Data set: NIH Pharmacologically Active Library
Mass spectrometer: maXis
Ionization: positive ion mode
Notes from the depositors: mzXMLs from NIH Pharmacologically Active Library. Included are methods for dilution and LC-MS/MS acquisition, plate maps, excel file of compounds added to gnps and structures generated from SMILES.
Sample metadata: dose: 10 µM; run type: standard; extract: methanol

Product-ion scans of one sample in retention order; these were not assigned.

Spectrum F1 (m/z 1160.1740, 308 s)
177.1310 22
201.0192 21
237.1132 22
237.1346 28
239.0879 25
239.1605 100
240.1685 41
241.0844 28
242.1474 23
243.1395 26
268.1153 22
315.2293 17
558.8317 26
575.2963 31
671.8057 18
758.9734 17
761.0530 17
765.2592 19
815.6480 26
830.9988 17
848.2307 18
872.0400 25
884.6631 24
936.5862 20
943.9869 48
952.7234 34
962.5657 20
1010.5927 19

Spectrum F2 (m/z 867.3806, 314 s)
141.0969 5
183.1492 6
185.1018 4
205.2030 4
235.1222 4
237.0028 5
240.7680 4
294.1069 4
297.2795 4
334.6911 4
373.7382 4
378.8266 4
384.9368 4
387.4518 4
402.2184 4
408.8356 4
417.6964 4
430.8929 5
438.7451 4
452.1829 4
453.1657 100
453.7063 4
454.1709 35
455.1714 19
456.1804 9
472.1680 4
704.9257 5
792.4698 4

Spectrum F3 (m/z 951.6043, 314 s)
133.9783 7
149.8118 8
158.9559 7
235.8671 7
309.0686 8
357.8918 7
367.9240 8
374.0845 6
412.8132 7
417.0255 8
420.1895 8
437.0874 7
437.1921 100
437.2635 7
438.1951 23
439.1957 10
453.1766 10
460.1917 7
485.1570 6
537.1859 9
538.1827 7
539.1852 10
599.7296 7
627.1758 6
797.0708 8
810.9821 8
854.9680 7
865.4285 8

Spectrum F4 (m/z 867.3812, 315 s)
182.8127 3
250.7268 3
293.9260 4
323.2159 3
335.7917 4
357.2971 4
374.9589 4
390.9031 4
394.3064 3
414.2379 3
434.9347 4
437.1850 5
442.8653 3
452.1837 3
453.1060 3
453.1661 100
453.3553 4
454.1691 32
455.1641 25
511.8169 3
535.9964 3
543.8212 4
567.0198 5
600.8073 3
639.6131 5
656.7245 5
721.5573 4
725.0527 5

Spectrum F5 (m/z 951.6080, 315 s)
132.0707 5
173.0777 5
274.1518 6
303.1142 7
315.1762 8
376.3244 7
426.7261 5
436.8004 7
437.0333 7
437.0916 7
437.1913 100
438.1931 39
439.1998 13
442.0029 7
537.4166 9
538.3846 5
547.7689 8
559.7541 6
563.2346 7
607.3230 5
613.7013 8
630.7847 6
654.5891 5
657.9236 7
690.0241 6
714.6611 6
789.9896 6
822.0323 6

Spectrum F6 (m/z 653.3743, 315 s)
166.9534 10
184.1337 12
198.9897 14
199.7851 11
235.0794 15
244.8774 10
263.0392 14
303.1246 11
333.6651 10
335.0043 8
338.8806 14
360.9254 9
393.8126 11
398.8844 9
436.4427 12
437.1084 12
437.1938 100
437.3579 10
438.1918 34
439.2018 19
461.8626 12
466.4636 16
475.1785 9
528.3517 11
528.8597 10
546.7772 11
651.0599 13
651.3647 9

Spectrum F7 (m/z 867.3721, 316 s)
59.9990 23
187.0540 28
281.2896 27
311.0488 24
318.2082 32
350.9078 33
384.2149 22
437.1949 33
438.2118 23
444.8236 23
452.3481 23
453.1654 100
453.9072 29
455.1660 32
482.8365 35
497.8694 22
500.8092 26
530.7611 28
537.3706 25
547.9508 22
561.7479 29
592.7656 32
609.3015 23
618.8153 26
635.7935 25
693.0443 30
739.5518 27
760.0760 27

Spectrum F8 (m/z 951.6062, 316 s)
107.9638 16
129.9884 18
222.0103 14
226.9364 18
245.1361 15
263.1555 17
397.2049 14
437.1924 100
438.1960 41
438.5368 14
439.0580 12
439.1898 22
483.7860 19
499.7230 16
513.7821 14
523.1403 12
538.4000 13
539.4026 14
565.9494 19
576.7151 19
651.9949 13
654.7217 23
671.9450 12
722.9001 20
758.7761 15
760.6743 20
857.6357 13
949.5685 12

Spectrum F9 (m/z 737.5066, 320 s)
107.9679 8
167.0460 9
171.1195 9
190.9255 9
204.0983 10
239.8425 9
278.0874 10
284.0367 13
301.9165 9
306.1678 7
321.9005 10
325.9016 8
384.8549 8
393.1256 8
423.9432 8
471.2646 9
493.0801 9
505.3401 8
508.4275 8
565.1399 8
595.6861 10
616.9895 9
644.0858 9
688.9998 12
700.0514 10
727.3805 9
735.9459 7
737.4981 100

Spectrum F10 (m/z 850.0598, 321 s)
154.9737 17
266.0530 18
337.0950 19
349.4031 19
354.8784 16
407.7940 18
437.1958 22
447.8257 30
472.9554 30
494.8230 22
497.1634 25
499.2647 20
507.7725 20
539.4025 17
563.9482 26
584.3589 18
606.1122 16
610.8646 23
627.5048 21
655.4449 17
670.5320 21
675.9958 18
692.1118 16
693.9719 17
735.8918 16
744.9143 17
807.9838 100
808.9978 37

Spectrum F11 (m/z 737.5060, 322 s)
101.0588 7
125.8822 4
202.9907 6
216.9181 4
262.9906 4
273.0356 5
277.9545 3
301.8713 4
310.8344 7
324.9499 5
365.3969 4
402.1743 4
420.0056 4
429.1344 4
437.2010 5
450.9518 3
466.2226 4
477.5804 6
487.2325 4
504.9639 4
510.8534 4
531.4761 6
540.7110 4
545.3464 5
563.8012 4
578.6280 5
735.4594 5
737.5026 100

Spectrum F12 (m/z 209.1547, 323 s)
103.0453 21
105.0246 15
109.0667 31
109.1124 41
119.0462 25
137.1250 34
139.1132 31
146.0596 33
151.1081 30
152.0858 24
158.0737 10
162.8208 8
164.0778 31
179.1052 88
193.1208 35
194.1304 16
194.9200 26
207.0345 29
209.1585 100

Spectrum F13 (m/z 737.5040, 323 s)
226.9422 11
239.0939 8
245.1483 9
291.1821 7
294.9641 7
315.2256 10
339.2176 8
353.1893 6
389.1812 10
393.0307 12
399.0989 8
431.1861 9
437.1874 11
437.2329 7
438.1906 8
504.9149 8
532.7433 9
543.8164 9
544.1785 9
549.8109 9
565.9348 8
601.3975 7
610.8151 9
643.7117 6
648.6192 9
682.6509 12
735.4272 10
737.4952 100

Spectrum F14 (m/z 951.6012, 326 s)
129.9793 17
181.0865 17
286.9019 11
301.2045 9
303.1161 13
337.1024 10
339.8780 14
356.8759 17
391.3362 11
395.7385 12
405.1738 10
411.3669 12
432.1954 15
437.1944 100
438.2117 30
439.2081 10
498.5446 13
500.7824 10
537.4054 43
538.3952 39
555.8567 10
600.6757 10
611.7209 12
637.8879 12
745.6425 11
746.9366 11
798.5607 10
841.2024 11

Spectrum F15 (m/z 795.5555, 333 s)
188.0679 53
249.0782 62
268.8980 72
302.0203 78
313.1796 68
333.0148 63
341.9874 65
345.1897 75
349.1986 47
391.1787 52
391.7143 48
392.2029 65
412.8093 43
437.2166 48
458.0978 57
463.2711 67
493.0493 65
510.6020 42
528.7408 50
528.8232 53
537.1953 100
552.0583 53
575.6020 53
623.3787 53
648.7363 40
658.7495 75
666.6980 58
769.8580 43

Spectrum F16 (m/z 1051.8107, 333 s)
129.0529 27
335.8866 23
340.2010 18
393.2205 22
410.0318 18
414.8337 18
419.6513 17
436.2558 17
437.1958 22
446.8492 20
484.8416 21
532.0411 27
537.4014 100
538.3538 27
538.3998 52
539.4030 20
566.6788 17
673.6228 20
741.0356 15
741.3932 22
762.3658 19
789.9619 17
799.8718 26
819.7288 17
831.7621 25
923.0403 18
927.9084 16
990.8419 18

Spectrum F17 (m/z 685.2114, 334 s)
158.0238 12
192.9715 18
194.0457 10
201.0474 17
201.0869 13
202.0957 11
227.0262 15
229.1183 18
230.7480 16
247.1656 17
296.1721 16
296.9433 11
297.0325 12
298.0278 22
298.0388 20
298.0464 12
311.7651 13
313.1865 13
353.1653 21
354.0929 100
355.1030 44
356.0941 69
357.1127 11
371.8743 12
375.8728 16
404.8051 12
550.8383 19
683.4366 12

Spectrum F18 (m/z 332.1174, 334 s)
79.8704 33
95.0484 30
99.8778 34
123.0379 37
136.1038 37
151.1106 30
151.9485 38
154.0158 100
155.0183 38
157.0121 30
157.0944 35
157.9462 34
165.0174 31
167.0726 61
170.0618 32
180.0487 32
180.0995 39
184.0716 55
185.0850 36
208.1616 32
217.1058 36
233.0454 37
247.9736 34
270.0774 32
276.0559 42
277.0594 55
278.0641 31
319.1247 35

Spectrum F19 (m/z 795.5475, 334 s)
279.0241 62
292.8964 77
317.8531 62
321.8790 100
356.0754 64
377.8936 64
400.1932 77
402.9212 57
429.2007 75
440.1970 57
442.8485 50
446.8784 46
449.2504 48
459.1888 54
465.1748 48
468.1200 96
471.1694 48
513.2497 71
516.2707 71
537.3796 71
556.6833 79
560.1685 71
561.3798 84
603.3858 64
607.7939 61
633.1863 57
649.8873 84
761.6513 61

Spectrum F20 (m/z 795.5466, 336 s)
184.1711 47
185.1751 17
198.9843 23
231.0536 22
367.9777 22
371.7979 29
374.8820 24
379.8425 22
397.6653 30
408.3129 25
434.7565 27
468.8311 17
515.2586 23
538.3933 22
539.2780 25
542.7407 22
547.0056 19
554.6992 26
605.2603 28
617.7416 22
623.0758 19
632.8964 17
669.1261 17
686.4532 22
693.9094 19
710.9420 32
793.4848 20
795.5388 100

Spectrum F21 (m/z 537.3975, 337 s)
100.0790 81
150.9665 66
153.0055 66
154.9864 85
202.1215 100
222.1292 68
224.8994 75
229.9267 66
233.1187 62
247.9396 75
249.0000 72
280.9662 62
301.8789 87
311.2984 87
332.2275 92
346.9266 74
358.8116 70
360.9411 75
386.1450 66
406.2687 83
421.9954 68
431.3358 75
436.4392 85
453.8993 74
465.3516 83
498.3097 83
534.3167 66
534.4455 72

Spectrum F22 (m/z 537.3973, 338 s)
93.9960 19
95.0079 19
111.9733 18
115.0223 22
120.0497 23
163.9763 25
204.9355 23
207.0265 21
208.0788 25
228.9621 24
234.9091 19
260.9007 19
264.1546 29
284.9471 25
299.1844 20
329.1982 19
341.2266 22
359.1663 23
386.8221 19
392.1839 19
406.2770 18
406.8148 19
425.2441 24
451.5027 20
454.9220 24
491.4694 20
495.3289 19
537.3948 100

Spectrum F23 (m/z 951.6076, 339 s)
135.0057 18
331.9847 17
334.0040 19
392.4165 15
410.7140 18
411.9936 15
414.3036 18
436.1776 28
437.1932 100
438.1988 20
438.3209 14
440.3192 19
451.9680 14
518.7893 16
530.7712 14
536.8918 15
537.3896 46
538.4028 14
539.3953 18
555.3658 19
570.2911 25
651.1782 14
665.2765 25
673.1851 24
693.2395 17
802.9215 17
806.0546 17
821.6176 15

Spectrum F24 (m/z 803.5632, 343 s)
140.1504 8
233.0605 10
233.0909 8
288.2045 10
290.1472 7
298.7844 10
313.1759 9
322.8582 13
376.2471 11
391.9623 8
400.3007 9
457.0034 9
484.7274 10
493.2391 8
495.3499 10
501.4862 8
521.8708 10
537.2642 7
537.3915 100
537.4936 8
538.3894 44
538.4499 9
539.3970 24
584.9941 8
652.0251 9
664.2384 10
731.8909 14
800.5020 10

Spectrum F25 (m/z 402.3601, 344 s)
119.0854 16
156.9174 12
166.1880 4
194.0015 17
203.9505 16
214.9354 12
223.0316 25
227.0714 6
236.0815 15
261.8334 18
283.2602 100
284.2698 37
288.3297 7
299.2906 9
300.7039 14
301.1010 20
301.8094 10
329.1724 10
382.2629 19
400.3408 23

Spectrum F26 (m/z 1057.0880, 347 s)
136.0714 20
243.0590 20
282.0713 27
290.1497 17
374.8281 19
427.9072 13
435.8652 17
476.1121 10
530.0278 10
536.1258 15
537.3903 100
538.3932 57
539.4080 39
540.3866 11
554.7789 13
556.7589 15
557.7268 10
616.0954 17
620.1035 12
710.6660 19
717.7136 18
751.7041 14
822.3182 18
866.7880 13
922.0070 19
934.5351 15
943.9652 18
944.0289 16

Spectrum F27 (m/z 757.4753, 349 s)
231.0837 19
266.0692 17
269.2113 15
313.0738 17
326.9551 13
341.0898 15
407.7015 15
434.8557 16
442.8150 15
456.8163 11
478.3770 13
480.7524 21
490.6523 10
496.3071 9
497.2742 13
508.8269 21
517.7007 13
523.2539 13
537.3970 15
544.7499 13
574.9238 17
590.3255 13
590.4803 10
642.7477 18
657.9083 12
745.1858 9
745.7292 12
757.4677 100

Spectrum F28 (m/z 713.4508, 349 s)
199.0796 10
200.1056 16
214.1336 12
226.9573 14
237.1407 11
241.0708 13
243.1177 13
300.8280 11
304.8040 9
315.1903 11
318.2010 13
342.9228 9
363.9604 10
364.9521 12
397.8793 11
407.1782 15
408.1775 12
436.2140 12
461.4734 11
464.2953 17
494.0882 13
537.3842 13
575.0575 10
641.3206 11
688.7124 14
706.2261 11
711.0900 11
713.4407 100

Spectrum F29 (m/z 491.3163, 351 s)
110.0918 19
135.0424 21
164.9536 19
189.0518 23
219.1341 21
232.9178 19
237.2971 23
241.8162 20
246.1093 26
257.1498 100
257.9957 30
258.1481 65
259.1440 20
269.0840 19
272.0731 31
274.9137 21
275.1605 60
279.1606 40
281.1594 27
282.1548 24
288.9315 31
292.1714 20
313.1972 24
355.2610 26
380.7273 54
381.2168 20
389.2325 19
481.1935 22

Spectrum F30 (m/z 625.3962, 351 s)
101.0629 8
165.0865 7
171.0597 7
174.0165 7
193.1375 11
211.0981 9
216.0778 10
224.1118 8
227.1253 8
233.9396 8
235.1558 9
287.1446 7
301.1700 9
321.0616 8
325.1547 8
335.0299 9
341.1781 7
375.8459 7
390.1244 9
394.1129 8
420.2182 8
467.8661 8
511.3083 7
538.4323 11
553.2940 12
580.5692 8
584.9991 7
625.3912 100

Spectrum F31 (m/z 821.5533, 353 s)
222.9752 2
226.9442 4
270.8828 2
285.1213 2
327.1353 3
370.1953 3
387.4128 3
403.1693 2
404.2690 3
420.0919 3
421.8192 2
455.2058 3
490.5336 2
499.6608 3
507.8355 2
536.2225 2
536.6881 3
537.2934 3
537.3936 100
538.3965 36
539.4027 20
540.3942 3
553.0176 2
562.0736 3
565.8122 2
609.1052 3
732.9418 3
763.4326 3

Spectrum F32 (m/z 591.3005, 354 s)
93.9361 30
111.0777 28
173.0805 41
205.9080 24
213.9475 41
216.9829 32
224.0137 23
229.0824 23
241.1019 25
246.9876 22
307.1411 100
308.1423 59
310.2527 20
325.1657 40
340.9468 21
343.9043 33
353.1491 20
370.9465 33
381.9402 32
382.9639 26
409.8629 32
498.1762 31
529.3684 25
532.2894 28
550.2925 20
588.4176 21
589.2048 20
589.3715 28

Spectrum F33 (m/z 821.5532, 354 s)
140.9080 7
220.1283 7
251.0297 7
280.8293 7
307.1353 7
333.1385 6
340.2930 7
348.9163 8
361.1602 8
369.2075 15
372.1665 7
377.4531 9
379.9590 9
392.2623 7
413.8738 8
445.7815 8
463.5541 7
474.2553 8
491.9896 9
496.8355 9
511.7544 8
528.6268 7
537.3938 100
538.3976 73
539.3835 11
541.5277 7
558.5922 12
817.7076 8

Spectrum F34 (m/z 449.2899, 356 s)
144.0581 52
156.0957 62
160.1123 52
165.1019 69
167.0461 75
186.0862 59
215.0229 59
215.0784 49
219.0428 61
222.9692 54
232.8844 49
249.9176 61
254.1420 56
259.1287 100
261.1543 69
275.1546 59
293.3463 57
302.1654 56
330.8282 56
336.8393 87
341.2223 66
350.0992 59
375.1054 52
379.9083 59
398.1852 67
405.1418 64
416.2456 100
447.3205 52

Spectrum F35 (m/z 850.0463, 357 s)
121.0986 22
176.0494 36
235.1285 24
335.1868 21
337.1026 28
378.9161 32
403.9730 22
426.2086 28
442.7735 25
501.3351 21
520.7761 22
523.9239 24
537.3985 20
582.3500 20
582.7199 20
584.9610 20
655.9417 22
667.2998 20
669.1108 21
671.0583 20
694.0052 20
699.2518 20
722.6865 24
726.0988 20
807.9723 38
807.9895 100
808.9973 21
832.3252 23

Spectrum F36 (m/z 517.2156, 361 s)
91.0001 18
115.0168 17
119.0245 15
133.0997 20
143.0142 74
221.0948 19
239.1617 19
268.1315 19
301.1492 15
315.1798 18
343.1662 18
400.3167 16
417.1965 17
423.1895 15
438.5117 15
446.1972 19
451.1888 15
452.1448 18
458.2127 25
461.2287 34
462.2241 23
466.2071 24
473.3971 19
481.2273 100
482.2370 50
482.2432 21
483.3000 23
499.2336 19

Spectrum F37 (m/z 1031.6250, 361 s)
277.1688 1
369.2046 2
375.1131 1
468.2183 1
481.2356 1
495.2230 1
513.1707 1
536.4998 1
537.3151 2
537.3932 100
537.4828 1
538.3949 36
539.3918 11
540.3959 5
541.3940 2

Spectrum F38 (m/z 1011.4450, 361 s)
102.0678 1
320.1638 1
337.1687 2
417.1993 2
421.2337 2
440.2263 1
446.2065 1
461.2294 16
462.2299 5
466.2170 4
468.2383 1
477.1877 2
481.2340 100
482.2393 28
483.2391 3
497.2068 1
499.2470 11
500.2448 3
501.2542 2
517.2114 38
518.2134 12
519.2103 15
520.2173 2
535.2238 9
536.2235 3
537.2182 6
538.2177 1
764.9067 1

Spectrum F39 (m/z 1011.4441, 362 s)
143.0969 3
260.0810 4
338.3092 5
369.1389 3
375.1150 3
390.3444 3
396.1225 3
406.8941 3
414.3269 3
417.2002 4
457.2170 4
461.2295 13
462.2314 7
478.7209 5
481.2353 100
482.2346 23
483.2369 5
487.7029 4
499.2484 13
517.2107 60
518.2149 17
519.2094 16
520.2045 4
535.2285 15
536.2209 6
537.2043 8
575.4012 3
785.5819 3

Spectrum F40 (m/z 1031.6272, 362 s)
306.8332 1
322.1576 1
330.9439 1
383.8520 1
412.1624 1
415.2755 1
440.8236 1
459.2271 2
470.1978 1
477.2415 1
478.2551 1
478.7122 2
486.1877 1
515.2111 2
525.4460 2
534.3650 1
536.7963 1
537.1880 2
537.2518 2
537.3921 100
537.6730 1
538.3954 41
539.3971 13
539.5872 2
540.3885 4
540.4324 1
625.6912 1
706.8239 1

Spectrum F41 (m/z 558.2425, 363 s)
239.0232 5
240.8823 5
243.1394 6
247.1093 5
283.1049 5
303.1523 5
305.2350 5
315.3564 5
327.3367 4
338.9135 5
340.3183 6
341.6782 6
346.1516 5
359.1389 4
413.1448 5
446.2031 8
461.2288 37
462.2382 26
463.2348 5
466.2043 17
481.1627 5
481.2350 100
482.1892 5
482.2365 39
489.5463 5
497.1969 6
500.2571 5
517.2089 12

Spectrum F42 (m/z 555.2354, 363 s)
95.0077 11
101.8929 14
136.9363 14
145.0655 18
155.9738 11
247.1093 15
277.2980 11
279.1538 13
299.1837 16
313.2041 11
321.2937 11
323.0549 12
339.3350 12
349.2542 11
376.0078 11
436.0768 16
436.1184 11
436.1974 11
439.3205 12
461.2292 40
481.2383 100
482.1936 21
482.2303 17
482.2722 16
484.2061 13
497.1968 12
499.2485 13
517.2095 13

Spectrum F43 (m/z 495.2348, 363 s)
109.0938 36
129.0714 73
136.0760 36
141.0638 34
142.0726 36
147.0778 89
161.0851 50
165.0678 56
169.0577 57
171.0808 100
185.0909 62
193.0988 36
221.0948 34
222.0963 36
224.0791 38
232.0893 38
246.1030 36
258.8788 34
259.1162 34
262.1287 34
263.1478 56
273.1332 51
286.1001 46
301.1590 43
319.1782 54
337.1734 38
340.3221 38
440.2097 36

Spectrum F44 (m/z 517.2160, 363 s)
95.0135 23
104.9982 23
106.0060 26
115.0197 42
120.9890 20
122.0971 17
133.0285 20
133.1066 18
143.0146 100
144.0190 26
145.0130 25
159.1141 16
160.8889 18
162.0903 22
164.0499 22
258.0885 21
273.1148 16
283.2625 15
288.1033 19
291.0872 22
303.2321 17
319.0964 19
369.3532 20
406.1519 26
427.1169 21
444.0599 19
461.2249 16
482.2637 20

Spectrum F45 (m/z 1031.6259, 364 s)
224.7708 2
236.0998 2
248.8615 2
329.9708 2
330.2565 3
369.2194 2
375.2172 2
388.7851 2
392.1398 3
394.3263 2
473.4318 2
475.3478 2
482.5610 3
505.1255 2
506.7102 2
535.3885 2
536.3560 3
537.1030 2
537.2022 3
537.2875 5
537.3940 100
537.9244 2
538.2014 2
538.3953 33
539.3903 12
540.3946 3
540.4303 4
541.4430 2

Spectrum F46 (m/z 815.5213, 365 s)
90.0760 70
156.8875 86
172.0607 90
215.0901 86
239.0756 73
262.7617 64
263.2265 92
270.9745 59
301.1355 90
301.1735 68
307.1089 78
364.2037 58
382.9519 63
397.0740 70
423.7507 58
480.0416 66
499.0203 70
520.8394 81
527.6934 92
538.3802 80
538.4164 100
540.3876 58
573.1502 64
593.9340 61
607.3723 66
635.8287 66
719.9653 59
730.3952 64

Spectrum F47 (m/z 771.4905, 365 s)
101.0589 14
128.9534 13
145.8577 12
150.0970 19
199.0965 14
202.8463 12
203.8880 23
215.0988 11
219.1813 12
235.0887 21
259.1255 15
302.1725 13
375.7071 14
485.1484 17
486.8596 16
507.2615 12
523.2906 12
527.9814 15
537.3245 12
537.3568 14
537.3938 13
539.4026 12
645.5718 18
685.3601 15
686.3685 13
686.4216 14
699.4199 13
771.4825 100

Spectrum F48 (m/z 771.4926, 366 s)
45.9452 59
116.1155 53
134.9939 64
160.9394 39
170.0875 75
171.0701 49
227.1253 64
256.1162 40
279.1871 46
307.2309 54
335.1173 40
344.8865 45
348.1580 48
503.4002 48
508.2884 55
526.8387 53
531.7335 43
537.3797 42
539.3980 45
551.3057 40
574.8906 42
627.9986 49
673.2457 43
685.3741 100
699.3776 51
722.7983 46
753.6476 48
754.7572 47

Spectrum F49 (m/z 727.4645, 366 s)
181.1293 8
194.8868 9
215.0871 9
294.3289 10
311.8601 9
335.1246 10
362.8754 9
389.2011 11
412.0736 8
419.1336 8
420.2467 8
440.0844 8
454.0428 9
487.1362 8
503.1815 8
523.5637 9
538.3906 9
538.4322 9
543.4269 10
555.0458 9
588.0599 10
591.0223 9
642.3632 10
645.7285 8
686.0201 8
686.4409 8
698.1254 8
727.4548 100

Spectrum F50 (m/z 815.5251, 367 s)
85.0277 17
129.0687 19
214.1249 12
259.1126 14
261.0417 14
297.1492 20
301.1480 15
301.2253 18
324.1577 12
331.1179 15
334.1634 16
357.1429 12
385.0267 20
385.3236 16
417.2044 13
430.1703 12
537.3937 100
538.3964 45
539.3990 25
540.3873 11
541.4568 13
549.1721 11
562.7861 16
612.7354 14
670.9960 16
702.9402 14
758.1730 13
815.5132 44

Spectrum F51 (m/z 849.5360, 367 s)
116.8437 4
164.9331 4
166.7966 4
219.9215 4
220.2285 4
250.2197 4
335.0518 5
335.1201 12
336.1297 6
337.2193 5
352.2774 5
375.2133 4
452.9281 5
483.3132 4
518.0677 5
534.5368 4
534.7669 4
537.3923 100
538.3920 28
539.3885 13
540.4068 13
540.5712 4
675.9782 4
692.0491 5
723.6761 4
751.5018 4
807.9966 12
808.9928 5
